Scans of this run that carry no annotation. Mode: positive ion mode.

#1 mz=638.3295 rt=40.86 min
91.0131	2
95.0196	2
115.0743	2
311.2911	3
337.0197	5
350.7357	2
393.0822	8
394.0831	4
470.1090	4
525.1726	8
526.1744	35
536.5554	2
581.2322	12
582.2368	100

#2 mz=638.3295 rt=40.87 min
526.2601	4
578.5934	2
580.3000	4
581.3229	13
582.2910	100
620.6237	5
621.4244	11

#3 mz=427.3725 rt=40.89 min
101.0585	47
111.0427	100
111.0900	2
126.0066	2
129.0530	63
147.0633	6
165.0894	6
181.7817	2
269.2077	5

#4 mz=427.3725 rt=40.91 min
111.1254	4
128.9692	13
141.1385	3
269.1491	100
287.2019	24
367.3871	2
409.3809	9
410.4091	4
427.3696	4

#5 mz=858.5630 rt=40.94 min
184.0446	98
546.4041	18
575.5095	23
578.2292	17
598.6270	24
661.5088	15
673.6948	45
711.4246	22
769.5651	17
771.5814	100
774.1733	16
799.4470	27
812.9640	16
840.6989	32

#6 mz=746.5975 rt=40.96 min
184.0005	100
185.0173	2
364.4141	4
383.3433	3
547.4238	7
561.4998	3
605.5659	25
686.5896	2
687.5590	4
728.4771	6
729.5670	10

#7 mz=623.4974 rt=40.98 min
95.0843	8
109.0998	6
119.0838	7
121.0995	7
133.0997	5
184.0706	100
185.0741	17
272.2051	6
336.1754	7
337.2688	24
435.1538	6
510.1820	9
511.1825	16
623.4954	41

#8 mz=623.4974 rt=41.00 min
184.0015	16
185.0759	8
203.1197	7
269.2746	9
273.0575	5
336.2247	5
337.2679	100
339.2905	15
433.8931	6
510.3219	11
511.2739	15
566.3942	14
567.2716	55
605.5082	5

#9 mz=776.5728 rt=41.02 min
184.0276	100
308.1142	4
421.3143	9
487.2281	8
492.3712	5
580.5948	5
591.4570	30
635.2400	5
652.6703	5
661.8568	7
676.5072	5
733.4026	9
758.5421	96
759.4268	11

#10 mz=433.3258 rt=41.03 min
98.9829	100
208.9500	19
210.9469	25
212.9436	3
320.9139	3
322.9117	3

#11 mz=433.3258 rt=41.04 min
208.8912	5
210.9397	11
275.1454	3
289.1944	3
293.1006	4
318.9301	10
320.2928	2
320.9043	100
321.9372	3
322.9074	78
323.8978	2
377.0509	4
415.2531	4
416.4734	3

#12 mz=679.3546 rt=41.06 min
133.0846	5
139.0309	3
158.9076	3
184.0706	100
185.0743	22
186.0750	16
222.7897	4
237.1599	3
360.0829	3
362.8777	3
510.7255	3
511.1427	3

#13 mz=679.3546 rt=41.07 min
184.0896	78
185.0711	18
186.1097	11
367.1537	10
520.3667	11
525.0006	14
532.7857	10
561.3320	16
594.0811	19
618.7559	10
621.4601	23
635.5893	16
661.5294	100
662.5724	95

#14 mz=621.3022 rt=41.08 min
147.1148	3
159.0783	3
213.1608	4
215.1399	10
223.0486	12
271.2018	19
279.1106	16
335.1727	13
377.0860	4
433.1482	24
453.1163	12
509.1777	28
565.2402	4
621.3014	100

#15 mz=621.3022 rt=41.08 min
215.1841	4
241.1880	7
271.2512	14
279.1105	5
335.1613	16
377.1274	2
433.2150	20
453.1613	6
509.2308	38
565.3181	100

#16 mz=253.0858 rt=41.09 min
95.0844	12
108.9251	78
109.0998	11
116.9665	54
123.1143	7
126.9354	15
132.9612	25
150.9539	17
168.9817	100
193.0004	19
195.0329	50
196.1662	8
229.9202	55
239.9149	16

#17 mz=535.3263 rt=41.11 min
367.1411	11
423.2028	100
479.2639	26
535.3243	2

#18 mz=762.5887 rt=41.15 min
184.0137	71
185.0551	8
480.4490	6
497.3431	3
523.4502	3
576.7830	3
577.5715	100
578.4640	3
621.5980	12
677.3066	4
703.4631	3
706.3879	8
744.5740	58
745.4280	13

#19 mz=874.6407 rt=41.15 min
111.9858	6
184.0705	100
216.0420	7
235.1793	7
274.3019	7
379.8492	7
482.1068	8
607.9651	7
683.8120	7
689.6318	17
691.5116	9
696.2172	7
787.4142	15
789.4501	17

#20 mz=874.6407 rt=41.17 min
590.3469	14
689.6265	100
691.5380	16
754.6360	18
772.5167	7
787.5142	46
788.5959	8
789.4917	37
814.5043	6
815.6882	16
816.4860	8
846.5789	7
856.7212	48
865.6038	9

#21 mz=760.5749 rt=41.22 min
183.9871	100
496.4188	8
504.2367	2
505.1518	3
520.4306	2
522.4034	14
575.5447	7
619.5616	9
700.5140	2
702.8090	2
742.5472	27
743.4623	5

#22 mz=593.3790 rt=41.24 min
163.1710	16
371.1451	19
452.5269	17
531.2064	10
533.3926	51
535.1564	35
549.5020	10
552.1160	20
571.4766	9
575.1849	100
576.3879	43
577.2842	26
584.4005	24
585.1161	19

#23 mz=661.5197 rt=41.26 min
183.9761	100
563.6461	3
603.3201	2
643.5775	19
644.5143	4

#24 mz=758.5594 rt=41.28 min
183.9773	74
281.0648	17
355.2147	3
429.1569	11
430.1345	3
503.1387	21
504.1886	7
573.6204	6
617.5870	10
673.4713	4
699.5907	18
715.0756	3
740.6042	100
741.6559	4

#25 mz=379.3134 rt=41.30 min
185.0925	11
293.3601	7
309.3495	10
315.1384	10
317.2650	11
321.0936	10
323.2940	16
325.3067	7
337.1838	9
343.2752	14
351.3087	13
361.3425	100
362.1366	28
370.7941	9

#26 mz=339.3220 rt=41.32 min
95.0843	100
97.0999	56
109.0997	74
111.1153	34
121.0995	4
123.1151	45
125.1307	8
135.1150	4
137.1305	23
151.1458	9
165.1614	6
247.2383	4
249.2541	13
267.2643	43

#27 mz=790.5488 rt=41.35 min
184.0137	44
199.0611	16
435.2857	42
453.1113	5
463.3075	22
591.4668	13
605.6675	100
620.1688	6
649.5845	20
689.7429	7
731.4629	61
754.6166	9
772.6838	43
773.5828	14

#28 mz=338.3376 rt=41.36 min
111.0603	3
170.1828	4
181.2134	3
198.1970	3
212.2152	4
219.1824	3
240.2569	6
247.1630	3
254.2875	6
268.2448	4
282.3175	2
303.2696	40
320.3416	12
321.3761	100

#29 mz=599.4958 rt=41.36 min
93.0686	27
95.0843	62
97.1000	13
107.0841	25
109.0996	44
121.0993	37
123.1152	26
133.0991	15
135.1147	34
149.1301	18
161.1300	11
163.1457	14
263.2332	19
599.4927	100

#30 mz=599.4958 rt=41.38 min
163.1111	25
263.2053	66
265.2757	28
313.2195	31
314.2589	22
317.2092	29
319.3260	100
345.2747	36
455.3401	20
541.4235	30
543.3313	48
581.4241	41
582.3930	39
590.9722	55

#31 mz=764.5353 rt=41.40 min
184.0889	42
185.1050	8
339.2975	6
341.4178	6
435.2228	9
463.3642	8
579.6423	44
605.6663	8
623.6270	100
683.4651	6
705.5676	16
729.4774	9
746.5717	96
747.6052	30

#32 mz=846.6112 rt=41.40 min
184.0703	100
209.9943	5
215.8678	5
338.2555	4
364.9348	4
395.0926	5
410.0630	6
515.7750	4
524.6131	4
562.2583	5
643.8165	5
663.4862	35
725.0828	4
735.4604	5

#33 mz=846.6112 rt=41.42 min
534.2760	7
557.5341	6
564.3900	14
632.2618	5
661.6815	100
759.5886	31
772.6732	7
787.5037	83
788.6539	6
801.9347	5
811.6746	5
819.0647	7
828.6967	28
829.5969	11

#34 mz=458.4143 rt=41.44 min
156.1360	6
174.1463	36
325.3056	100
440.4036	5
458.4139	96

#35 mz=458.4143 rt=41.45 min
174.0781	10
325.2444	100
326.2921	3
440.3628	6
441.3405	3

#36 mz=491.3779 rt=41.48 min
151.0530	9
270.3170	11
403.1894	11
404.1163	9
405.7844	18
429.1117	9
431.1528	25
431.9895	12
433.0242	14
449.1962	23
456.2644	10
463.5491	11
473.3090	100
474.3093	45

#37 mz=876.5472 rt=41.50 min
592.1832	11
691.8663	9
714.3873	4
727.5142	5
756.6033	5
789.5879	13
791.6251	100
817.7048	11
818.3494	5
819.1995	7
820.8628	4
858.5538	16
859.7427	9
876.5516	16

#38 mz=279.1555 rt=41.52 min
149.0077	27
177.1447	3
180.1088	3
197.2490	5
203.0638	3
205.0391	100
206.1403	3
209.2361	4
219.0689	4
221.1951	7
223.0980	3
237.1584	5
251.1929	9
261.2389	64

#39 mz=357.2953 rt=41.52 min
115.0375	32
227.9220	45
237.9177	10
265.9394	4
267.9640	28
268.9927	9
276.8115	6
285.0042	12
286.0062	11
286.8076	6
287.0028	52
288.0034	6
316.8536	100
326.8494	26

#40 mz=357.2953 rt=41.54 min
113.1534	15
114.9865	27
133.0464	21
227.2481	17
245.0978	100
259.1299	3
265.2668	5
269.1282	7
301.1704	3
313.1551	5
339.2671	23
340.1633	12
341.0731	3
349.0984	2

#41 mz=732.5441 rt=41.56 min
184.0192	100
522.5278	2
547.5202	22
549.5745	3
573.4979	4
591.7216	11
671.6835	4
672.6522	2
673.6952	13
676.4573	3
713.8694	5
714.5717	20
715.4104	4
724.5653	3

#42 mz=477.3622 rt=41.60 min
209.1313	8
305.0069	7
308.2920	11
357.2873	8
375.9387	10
392.0617	10
393.1016	7
404.7064	9
417.3030	33
419.3557	17
432.9642	14
435.1582	12
459.3934	53
460.3062	100

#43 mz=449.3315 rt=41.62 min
309.1983	6
314.2592	6
336.9583	23
353.2556	6
361.3668	7
364.9597	7
375.1472	6
389.1074	28
393.0529	100
405.3111	13
417.3018	7
431.3579	82
432.2819	18
440.3942	10

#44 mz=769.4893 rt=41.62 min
120.9645	64
146.9800	3
184.0706	42
185.0736	6
194.9999	10
311.2538	100
333.2349	13
339.2845	99
361.2662	12
413.1993	3
431.2106	75
459.2416	70
564.5307	2
710.5146	3

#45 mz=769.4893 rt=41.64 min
183.9863	3
311.2592	7
333.2362	3
339.3049	4
431.2327	84
459.2477	100
485.3896	3
710.6818	8
751.5995	15

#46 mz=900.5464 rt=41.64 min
104.8809	5
106.0015	5
146.8221	8
184.0702	100
186.0480	7
286.7694	6
346.1993	6
531.6736	5
650.7847	7
815.4754	24

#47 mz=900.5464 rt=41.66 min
287.0952	23
715.7706	54
760.3696	18
771.6938	29
780.5908	21
799.4703	25
813.6271	58
815.5251	100
841.6361	44
844.1880	19
859.3046	17
882.6873	49
883.6123	25
892.1650	22

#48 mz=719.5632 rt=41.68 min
184.0212	94
185.1667	6
381.1382	2
463.3801	7
465.5273	2
484.3097	6
646.3947	5
657.6990	2
659.5017	4
661.5553	3
673.2655	2
701.6924	100
702.6423	9

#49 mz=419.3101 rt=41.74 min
127.0344	34
148.9120	18
261.1329	3
273.0984	2
275.0692	100
289.1010	3
293.0998	20
401.2596	6
402.2879	2

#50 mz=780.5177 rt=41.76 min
146.9796	15
184.0707	100
185.0737	4
186.0757	3
562.2516	3
575.4989	4
597.4774	43
720.3849	2
721.4666	27

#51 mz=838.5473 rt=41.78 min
120.9647	14
128.0676	13
184.0703	100
207.9948	96
219.1713	17
270.9176	12
343.3046	13
370.1691	19
402.1565	56
588.3365	31
591.5157	12
620.3195	46
753.4337	16
782.4353	22

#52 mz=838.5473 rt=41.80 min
588.4775	40
620.2533	100
653.5456	50
655.6041	25
740.7035	25
751.6598	55
753.4357	82
758.5680	90
778.5106	30
779.7549	81
782.5317	98
808.5597	25
820.5055	40
821.4139	27

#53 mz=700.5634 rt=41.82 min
183.9294	43
335.3936	5
364.2361	7
520.6035	23
538.5651	9
602.4393	7
615.4706	16
639.5264	5
640.4614	9
641.4003	24
642.4084	11
656.4756	9
682.5549	100
683.5031	14

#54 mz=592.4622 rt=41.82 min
104.1058	100
124.9983	4
184.0707	20
592.4611	48

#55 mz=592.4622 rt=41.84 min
183.9955	24
494.2755	26
505.4512	16
515.2853	20
532.3386	22
533.6191	29
534.4342	20
557.4278	16
560.4683	19
573.6641	26
574.4622	78
575.4274	100
583.7535	19
584.4390	42

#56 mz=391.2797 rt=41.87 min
113.0702	27
148.9454	96
166.9446	16
251.0925	2
260.2391	3
261.0474	18
279.0958	100
373.3150	8

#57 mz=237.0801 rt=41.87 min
116.9666	81
134.9768	11
152.9871	3
195.0334	100
237.0802	7

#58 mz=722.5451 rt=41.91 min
184.0707	19
185.0743	2
186.0747	1
504.1651	1
722.5435	100

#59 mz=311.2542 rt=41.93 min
93.0687	16
95.0843	39
97.0636	9
97.0999	34
107.0841	17
109.0998	25
111.0790	9
111.1154	11
121.0995	47
123.1150	14
135.1149	38
149.1303	19
219.2072	10
311.2542	100

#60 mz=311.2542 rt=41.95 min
83.1058	16
97.1093	12
121.0768	23
135.1078	16
163.0389	19
167.2046	10
177.1382	14
219.2158	38
237.1823	85
239.1923	12
251.1385	9
275.2474	14
293.2490	100
311.2517	59

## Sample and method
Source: Homo sapiens
Mass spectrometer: LTQ Orbitrap Velos
Strain: Calu-3
Treatment: pandemic H1N1 influenza virus (Cal04)
Material: cultured lung cells, lipid extract
Method: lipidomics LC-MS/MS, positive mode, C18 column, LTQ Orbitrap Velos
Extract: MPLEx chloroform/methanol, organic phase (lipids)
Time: 24 h
Study: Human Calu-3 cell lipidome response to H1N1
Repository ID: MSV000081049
